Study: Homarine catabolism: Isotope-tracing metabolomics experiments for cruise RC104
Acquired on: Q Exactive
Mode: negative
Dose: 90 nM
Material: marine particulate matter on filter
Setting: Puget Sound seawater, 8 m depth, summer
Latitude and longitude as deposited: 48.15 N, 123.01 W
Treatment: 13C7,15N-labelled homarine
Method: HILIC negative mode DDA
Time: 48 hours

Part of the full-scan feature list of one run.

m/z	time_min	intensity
143.0703	15.90	1.3e4
212.0935	15.92	9.7e4
156.9422	15.92	4.4e4
137.9396	15.92	3.8e4
211.9118	15.94	2.1e4
92.0322	15.94	1.5e4
154.0611	15.94	1.5e4
112.9980	15.94	1.4e4
212.0547	15.96	1.0e5
61.0166	15.96	3.5e4
96.9761	15.96	3.3e4
205.0727	15.96	1.4e4
166.0534	15.98	3.6e4
184.0621	15.98	2.3e4
135.0299	15.98	1.6e4
61.1149	16.00	7.3e4
98.0234	16.02	6.5e4
100.0391	16.02	2.7e4
69.0081	16.02	1.9e4
157.0108	16.02	1.7e4
116.0340	16.02	1.4e4
61.0008	16.07	1.1e5
96.9650	16.07	1.6e4
212.0184	16.09	3.3e4
212.1331	16.09	1.8e4
61.1153	16.09	1.7e4
194.9268	16.11	1.1e5
61.0168	16.11	4.3e4
216.0768	16.11	1.5e4
123.0188	16.13	2.5e4
191.0932	16.13	1.9e4
228.0885	16.13	1.6e4
121.0282	16.15	3.2e4
115.0500	16.15	1.4e4
61.0166	16.17	4.7e4
178.0613	16.19	2.3e4
162.0775	16.19	1.8e4
212.1227	16.19	1.7e4
193.0724	16.19	1.6e4
210.0778	16.19	1.5e4
67.0288	16.21	1.5e4
61.0257	16.21	1.5e4
125.8989	16.21	1.3e4
160.0506	16.24	3.4e4
94.0285	16.24	2.9e4
127.0501	16.24	2.1e4
141.0003	16.26	7.8e4
91.0208	16.26	6.1e4
177.0773	16.26	3.2e4
172.0619	16.26	2.9e4
152.0455	16.26	2.7e4
198.0779	16.26	2.3e4
185.0825	16.26	1.8e4
158.0350	16.26	1.4e4
121.0507	16.28	9.8e4
118.0398	16.28	9.5e4
90.0084	16.28	6.4e4
149.0458	16.28	5.4e4
138.0662	16.28	5.3e4
61.0168	16.28	3.8e4
113.0344	16.28	3.7e4
212.1311	16.28	3.7e4
110.0428	16.28	3.3e4
173.0824	16.28	3.2e4
146.0713	16.28	3.1e4
120.0191	16.28	2.6e4
159.0302	16.28	2.0e4
132.0191	16.28	1.9e4
135.0664	16.28	1.7e4
183.0668	16.28	1.6e4
180.0770	16.28	1.5e4
92.9743	16.30	1.7e4
61.1150	16.32	8.2e4
211.2786	16.32	5.2e4
212.8746	16.32	4.9e4
134.8935	16.32	2.0e4
268.8985	16.34	2.6e4
212.0271	16.34	1.3e4
99.9245	16.36	3.9e4
235.1209	16.36	1.8e4
61.0177	16.38	3.8e4
212.0168	16.38	3.8e4
126.0297	16.38	1.6e4
160.0619	16.38	1.6e4
138.0297	16.41	2.7e4
119.0238	16.45	4.4e4
228.0694	16.45	2.1e4
164.0819	16.45	2.0e4
191.0931	16.45	1.6e4
122.0235	16.45	1.6e4
176.0457	16.45	1.4e4
157.0106	16.45	1.3e4
134.0348	16.47	1.2e5
131.0351	16.47	1.1e5
150.0662	16.47	1.0e5
61.0008	16.47	8.8e4
130.0399	16.47	8.8e4
133.0508	16.47	8.1e4
157.0510	16.47	8.0e4
61.1150	16.47	7.7e4
